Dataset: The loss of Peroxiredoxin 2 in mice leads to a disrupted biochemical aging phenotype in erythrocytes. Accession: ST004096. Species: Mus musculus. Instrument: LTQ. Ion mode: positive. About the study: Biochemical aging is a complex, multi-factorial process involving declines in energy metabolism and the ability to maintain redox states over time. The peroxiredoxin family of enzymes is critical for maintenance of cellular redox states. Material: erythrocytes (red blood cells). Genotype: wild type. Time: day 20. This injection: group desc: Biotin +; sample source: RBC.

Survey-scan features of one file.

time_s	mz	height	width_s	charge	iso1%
39	772.0	2.2e4	1	-	-
39	655.5	2.1e4	1	-	-
39	361.9	2.1e4	1	-	-
39	602.7	2.0e4	3	-	-
39	368.7	2.0e4	1	-	-
39	504.7	2.0e4	1	-	-
39	642.8	1.9e4	2	-	-
39	590.8	1.9e4	3	-	-
39	549.5	1.9e4	2	1	39
39	797.7	1.8e4	1	-	-
39	618.7	1.8e4	2	-	-
39	516.7	1.7e4	4	-	-
39	138.4	1.7e4	1	-	-
39	694.6	1.7e4	1	1	29
39	303.9	1.6e4	2	-	-
39	678.6	1.6e4	1	-	-
39	515.7	1.6e4	4	-	-
39	636.0	1.6e4	2	-	-
39	402.8	1.5e4	1	-	-
39	571.6	1.5e4	3	-	-
39	744.1	1.4e4	2	-	-
39	804.6	1.4e4	1	-	-
39	788.5	1.4e4	2	-	-
39	454.8	1.4e4	4	-	-
39	873.8	1.3e4	2	-	-
39	256.5	1.2e4	6	-	-
39	762.5	1.2e4	2	-	-
39	534.6	1.2e4	2	-	-
39	587.6	1.2e4	2	-	-
39	198.1	8.1e4	1	-	-
39	155.0	5.2e4	7	-	-
39	217.1	5.0e4	27	-	-
39	128.1	4.6e4	1	-	-
39	279.0	4.6e4	3	-	-
39	232.9	4.5e4	2	-	-
39	113.0	4.5e4	1	-	-
39	246.2	4.4e4	1	-	-
39	156.2	4.0e4	2	-	-
39	164.1	3.8e4	2	-	-
39	249.0	3.7e4	1	-	-
39	399.1	3.7e4	1	-	-
39	115.1	3.4e4	12	-	-
39	161.1	3.4e4	1	-	-
39	257.0	2.9e4	2	-	-
39	263.0	2.6e4	1	-	-
39	165.1	2.6e4	2	-	-
39	229.0	2.5e4	1	-	-
39	289.0	2.3e4	2	-	-
39	301.1	2.0e4	3	-	-
39	235.0	2.0e4	3	-	-
39	392.8	1.9e4	2	-	-
39	444.9	1.8e4	1	-	-
39	500.6	1.5e4	2	-	-
39	302.0	1.4e4	2	-	-
39	112.1	1.3e4	3	-	-
39	408.7	1.3e4	3	1	36
39	560.9	1.2e4	4	-	-
39	252.2	1.2e4	1	-	-
40	121.1	8.2e4	2	-	-
40	216.1	5.8e4	3	-	-
40	126.1	5.4e4	1	-	-
40	197.0	3.3e4	3	-	-
40	292.9	2.1e4	3	-	-
40	330.1	2.1e4	2	-	-
40	241.0	1.6e4	2	-	-
40	178.2	1.4e4	6	-	-
40	238.2	1.3e4	3	-	-
40	427.8	1.3e4	5	-	-
40	313.9	1.3e4	3	-	-
40	99.2	7.5e4	5	-	-
40	117.0	7.4e4	7	-	-
40	383.9	4.0e4	4	-	-
40	307.9	3.5e4	2	-	-
40	228.1	3.5e4	3	-	-
40	307.1	1.8e4	3	-	-
40	212.2	1.7e4	6	-	-
40	267.0	1.4e4	5	-	-
41	130.9	8.7e4	4	-	-
41	277.0	6.0e4	2	-	-
41	412.6	4.1e4	2	1	20
41	225.1	3.1e4	4	-	-
41	312.9	3.0e4	7	-	-
41	309.0	2.9e4	2	-	-
41	470.9	2.4e4	2	-	-
41	302.5	1.5e4	5	-	-
41	306.4	1.4e4	3	-	-
41	268.1	7.1e4	3	-	-
41	411.6	1.4e4	7	-	-
41	471.9	7.0e4	3	-	-
41	101.2	2.1e4	27	-	-
41	372.0	2.1e4	5	-	-
41	354.2	1.4e4	2	-	-
41	270.2	1.1e4	3	-	-
42	248.1	6.1e4	3	1	20
42	284.3	3.1e4	2	-	-
42	354.6	2.4e4	4	-	-
42	247.2	1.9e4	4	-	-
42	190.0	1.3e4	2	-	-
42	390.4	1.2e4	4	-	-
42	121.1	6.8e4	2	-	-
42	219.1	5.2e4	5	-	-
42	114.1	5.1e4	16	-	-
42	372.8	3.2e4	2	-	-
42	278.2	2.8e4	2	-	-
42	261.1	1.3e4	6	-	-
43	130.3	2.6e4	11	-	-
43	346.0	1.8e4	2	-	-
43	252.2	1.2e4	2	-	-
43	345.3	1.8e4	2	-	-
43	146.2	5.9e4	2	-	-
44	138.1	6.5e4	2	-	-
44	543.8	1.1e4	2	1	29
45	454.9	3.1e4	3	1	19
45	379.2	3.0e4	3	1	11
45	323.1	2.7e4	3	-	-
45	310.1	1.9e4	5	-	-
45	272.1	1.4e4	5	-	-
45	162.1	8.2e4	2	-	-
46	244.1	1.3e4	3	-	-
47	369.3	4.3e4	8	-	-
47	190.1	1.3e4	3	-	-
48	459.1	5.2e4	2	1	25
48	144.2	3.2e4	3	-	-
48	184.1	2.1e4	4	-	-
48	268.1	1.6e4	3	-	-
48	252.1	1.4e4	3	-	-
49	246.1	5.2e4	4	1	26
49	325.3	2.0e4	27	-	-
49	346.0	2.5e4	5	1	28
50	175.1	3.9e4	4	-	-
51	269.1	3.3e4	3	1	28
51	293.1	1.9e4	8	1	29
51	292.0	1.3e4	4	-	-
51	315.1	1.7e4	7	-	-
53	336.1	1.9e4	6	-	-
53	577.9	1.4e4	2	1	19
54	278.1	3.9e4	3	-	-
55	245.1	1.2e4	10	-	-
55	324.3	6.0e4	28	-	-
55	336.8	2.5e4	8	-	-
55	235.1	1.3e4	21	-	-
56	249.1	4.3e4	3	1	18
56	354.2	1.8e4	5	-	-
58	146.1	1.8e4	4	-	-
59	162.1	6.3e4	2	-	-
60	219.1	9.0e4	3	1	17
60	202.0	3.8e4	3	-	-
60	224.1	3.1e4	3	-	-
60	484.3	2.5e4	4	1	30
60	218.1	2.1e4	4	-	-
60	411.3	1.9e4	7	-	-
60	274.1	1.4e4	2	-	-
60	240.1	1.1e4	4	-	-
60	133.1	4.9e4	3	-	-
61	178.1	2.2e4	13	-	-
61	229.1	1.2e4	15	-	-
61	526.9	1.5e4	10	-	-
62	130.1	7.2e4	2	-	-
62	428.0	2.7e4	10	-	-
62	409.0	2.8e4	3	-	-
62	410.2	1.6e4	4	-	-
64	196.0	2.2e4	14	-	-
64	535.1	1.2e4	3	-	-
65	563.8	6.8e4	2	1	35
65	174.1	2.2e4	12	-	-
65	356.9	2.1e4	2	1	38
65	257.2	1.6e4	2	-	-
65	318.1	1.3e4	3	-	-
65	243.1	1.2e4	12	-	-
66	394.4	6.6e4	4	-	-
66	230.0	4.2e4	2	-	-
66	563.1	3.7e4	3	-	-
66	192.1	3.6e4	2	-	-
66	208.0	1.8e4	3	-	-
66	268.0	1.3e4	2	-	-
66	694.9	1.9e4	2	1	24
66	275.9	1.7e4	2	-	-
66	370.1	1.6e4	2	-	-
66	279.8	4.4e4	1	-	-
66	222.0	3.7e4	2	-	-
66	247.1	3.1e4	3	-	-
66	113.1	2.0e4	1	-	-
66	281.0	1.9e4	2	-	-
66	122.4	1.8e4	1	-	-
66	108.2	1.7e4	3	-	-
67	265.8	1.4e4	3	-	-
67	253.2	1.2e4	3	-	-
67	546.5	8.8e4	2	-	-
67	213.0	6.9e4	3	-	-
67	175.1	5.5e4	2	-	-
67	242.5	2.8e4	2	-	-
67	371.0	2.7e4	3	-	-
67	191.1	2.7e4	2	-	-
67	286.9	2.5e4	4	-	-
67	484.4	2.3e4	2	1	16
67	509.8	1.6e4	3	-	-
67	512.8	1.6e4	3	-	-
67	402.9	1.4e4	2	-	-
67	109.0	1.3e4	3	-	-
67	340.1	4.2e4	2	-	-
